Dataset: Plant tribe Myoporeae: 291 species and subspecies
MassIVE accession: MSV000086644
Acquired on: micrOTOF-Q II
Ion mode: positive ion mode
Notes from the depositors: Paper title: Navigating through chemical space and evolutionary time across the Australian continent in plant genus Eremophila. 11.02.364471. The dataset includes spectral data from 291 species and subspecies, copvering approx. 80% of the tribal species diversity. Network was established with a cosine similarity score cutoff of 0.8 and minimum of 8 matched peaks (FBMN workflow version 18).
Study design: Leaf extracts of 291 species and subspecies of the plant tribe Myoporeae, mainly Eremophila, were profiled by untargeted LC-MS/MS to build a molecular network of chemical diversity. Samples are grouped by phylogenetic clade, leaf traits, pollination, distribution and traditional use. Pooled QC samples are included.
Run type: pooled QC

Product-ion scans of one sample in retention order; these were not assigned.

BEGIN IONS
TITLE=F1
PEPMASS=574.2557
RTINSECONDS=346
261.1124 385
262.1180 61
279.1221 999
280.1283 146
281.1322 21
296.1484 73
END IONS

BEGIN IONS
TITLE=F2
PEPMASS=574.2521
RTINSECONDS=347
243.1033 22
261.1118 517
262.1184 54
279.1232 999
280.1273 149
281.1375 27
296.1504 58
END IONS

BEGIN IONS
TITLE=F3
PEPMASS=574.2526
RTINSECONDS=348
243.1077 28
261.1126 381
262.1203 57
279.1232 999
280.1266 181
281.1273 26
296.1498 65
END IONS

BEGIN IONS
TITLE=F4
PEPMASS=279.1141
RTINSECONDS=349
97.0286 999
105.0696 406
107.0851 222
117.0707 244
118.0773 318
119.0852 522
135.0807 306
145.0648 389
146.0727 851
163.0748 297
164.0838 317
169.1007 584
197.0965 472
215.1068 222
END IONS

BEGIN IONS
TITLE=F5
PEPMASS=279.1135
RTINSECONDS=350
97.0287 999
105.0698 400
117.0702 283
118.0772 361
119.0856 536
121.0647 254
135.0810 244
145.0646 468
146.0729 949
163.0751 317
164.0831 303
169.1004 666
197.0969 536
215.1074 242
END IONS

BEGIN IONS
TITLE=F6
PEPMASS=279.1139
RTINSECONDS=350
97.0286 999
105.0694 419
117.0696 358
118.0771 310
119.0849 603
135.0809 255
145.0651 442
146.0729 990
159.1165 262
163.0754 311
164.0820 275
169.1013 654
187.1107 258
197.0963 638
END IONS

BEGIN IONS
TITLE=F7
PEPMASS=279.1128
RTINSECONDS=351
97.0283 935
105.0702 406
117.0700 272
118.0769 318
119.0847 569
121.0638 266
135.0812 290
145.0640 341
146.0727 999
159.1165 226
163.0745 326
164.0821 268
169.1006 734
197.0961 570
END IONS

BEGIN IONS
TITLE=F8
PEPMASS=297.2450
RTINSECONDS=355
97.0271 224
119.0840 98
135.0796 114
146.0714 282
163.0762 172
164.0825 242
169.1024 184
180.1744 999
187.1092 124
197.0956 164
215.1043 322
225.0841 194
243.1047 106
261.1099 164
END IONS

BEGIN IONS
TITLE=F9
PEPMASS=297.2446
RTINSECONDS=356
97.0278 244
118.0775 92
119.0853 88
146.0708 284
163.0776 110
164.0821 143
169.1017 126
180.1754 999
181.1785 136
197.0928 216
215.1076 191
225.0918 92
243.0935 124
261.1105 105
END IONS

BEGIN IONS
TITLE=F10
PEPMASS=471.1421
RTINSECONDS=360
71.0486 350
85.0285 433
86.0316 21
129.0541 299
147.0648 100
148.0672 21
163.0396 999
164.0432 75
181.0489 52
307.0888 21
309.0992 29
325.0896 140
326.0911 20
END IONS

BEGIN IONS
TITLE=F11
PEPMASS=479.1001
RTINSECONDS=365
85.0236 35
163.0401 754
164.0436 43
315.0447 34
317.0645 999
318.0662 221
325.0978 162
326.0966 46
END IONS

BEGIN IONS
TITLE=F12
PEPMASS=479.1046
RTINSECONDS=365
163.0381 553
163.0999 46
164.0401 93
308.0803 41
317.0652 999
318.0665 192
319.0585 45
325.0904 214
END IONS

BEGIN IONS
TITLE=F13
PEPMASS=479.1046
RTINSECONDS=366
149.0568 43
163.0372 399
164.0461 80
193.0750 38
298.1313 38
317.0673 999
317.2394 50
318.0661 181
319.0717 43
325.0908 115
END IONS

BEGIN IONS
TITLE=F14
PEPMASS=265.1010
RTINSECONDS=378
115.0556 148
117.0696 431
128.0647 82
129.0836 82
145.0653 999
146.0704 79
155.0685 111
156.0547 119
173.0593 778
174.0667 92
190.0610 438
205.0836 105
217.0868 761
218.0888 96
END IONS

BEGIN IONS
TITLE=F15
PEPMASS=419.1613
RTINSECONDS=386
81.0318 84
167.0692 496
168.0720 86
173.0614 424
190.0630 128
203.0721 102
205.0879 999
206.0858 138
217.0864 453
235.0970 203
247.0960 114
315.0841 96
330.1101 379
331.1169 121
END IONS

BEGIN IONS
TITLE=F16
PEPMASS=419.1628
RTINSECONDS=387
167.0706 556
173.0597 552
187.0766 98
190.0615 83
203.0687 125
205.0856 999
206.0888 145
217.0856 636
235.0958 127
247.0949 163
265.1044 92
330.1099 399
331.1141 121
351.1192 101
END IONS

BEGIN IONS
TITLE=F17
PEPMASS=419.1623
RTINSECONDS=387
107.0488 115
167.0699 616
173.0606 481
203.0708 130
205.0863 999
206.0887 146
217.0853 510
235.0970 188
247.0917 179
265.1039 119
315.0861 152
330.1109 566
351.1201 115
383.1428 124
END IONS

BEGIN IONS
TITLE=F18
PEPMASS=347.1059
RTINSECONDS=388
79.0547 41
79.0744 28
103.0582 48
107.0489 89
119.0949 26
131.0493 999
131.1072 36
132.0536 102
135.0450 125
136.0468 44
149.0571 37
153.0483 36
163.0377 226
181.0486 53
END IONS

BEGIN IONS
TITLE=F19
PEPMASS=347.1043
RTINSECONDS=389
79.0543 48
84.9557 25
103.0553 103
107.0485 105
131.0486 999
132.0504 93
135.0454 90
149.0546 23
163.0398 109
181.0486 28
END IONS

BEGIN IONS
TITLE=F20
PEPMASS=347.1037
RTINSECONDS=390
79.0541 106
103.0537 106
107.0491 81
131.0488 999
132.0529 84
135.0462 59
149.0727 24
153.0607 23
163.0380 143
END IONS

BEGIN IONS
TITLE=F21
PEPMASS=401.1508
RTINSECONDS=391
107.0508 272
167.0694 999
205.0847 673
207.0659 210
217.0872 430
247.0917 284
271.0973 381
299.0883 202
315.0823 214
323.1272 327
330.1124 479
331.1155 418
351.1241 191
383.1409 357
END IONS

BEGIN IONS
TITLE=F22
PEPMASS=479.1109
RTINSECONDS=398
85.0290 122
97.0293 53
99.0449 42
127.0390 85
163.0348 53
317.0659 999
318.0692 171
325.1057 44
END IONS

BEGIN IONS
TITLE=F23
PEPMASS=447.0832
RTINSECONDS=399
271.0599 999
272.0602 146
287.0592 108
287.1127 38
END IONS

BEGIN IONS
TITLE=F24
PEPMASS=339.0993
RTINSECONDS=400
69.0325 42
85.0255 62
89.0359 30
97.0291 95
117.0330 76
145.0294 281
146.0345 36
177.0543 999
178.0584 115
195.0675 31
END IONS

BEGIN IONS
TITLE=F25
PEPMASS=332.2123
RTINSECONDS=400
93.0877 240
118.0656 363
120.0791 283
123.0788 196
164.1039 305
178.0659 189
192.1000 574
296.2122 229
314.2120 999
315.2096 291
END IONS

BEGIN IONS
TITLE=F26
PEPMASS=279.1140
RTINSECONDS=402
97.0283 999
105.0682 291
107.0859 172
118.0760 157
119.0850 338
121.0623 203
135.0785 161
143.0860 181
145.0668 167
146.0730 206
147.0801 292
155.0915 180
169.1028 326
197.0935 433
END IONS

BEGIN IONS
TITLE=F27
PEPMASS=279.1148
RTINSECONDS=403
91.0535 249
93.0701 236
97.0282 999
105.0697 287
118.0761 185
119.0857 311
121.0655 171
146.0700 364
147.0788 342
154.0786 150
169.1007 492
187.1109 154
197.0953 257
215.1082 164
END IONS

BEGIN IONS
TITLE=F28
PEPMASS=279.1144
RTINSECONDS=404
91.0547 152
97.0285 999
105.0703 200
117.0699 228
118.0777 190
119.0859 335
145.0652 171
146.0746 321
147.0792 364
159.1164 152
169.1017 482
187.1099 259
197.0941 358
215.1072 173
END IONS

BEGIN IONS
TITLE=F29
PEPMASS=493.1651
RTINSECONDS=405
97.0329 34
145.0269 34
177.0556 999
178.0564 115
179.0628 24
195.0703 22
339.1035 261
340.1166 80
END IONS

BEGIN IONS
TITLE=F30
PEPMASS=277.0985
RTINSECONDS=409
91.0565 289
93.0690 199
97.0290 999
105.0705 212
118.0745 266
119.0854 303
121.0657 234
146.0727 428
147.0796 463
159.1143 224
169.0997 419
187.1147 249
197.0966 386
225.0921 232
END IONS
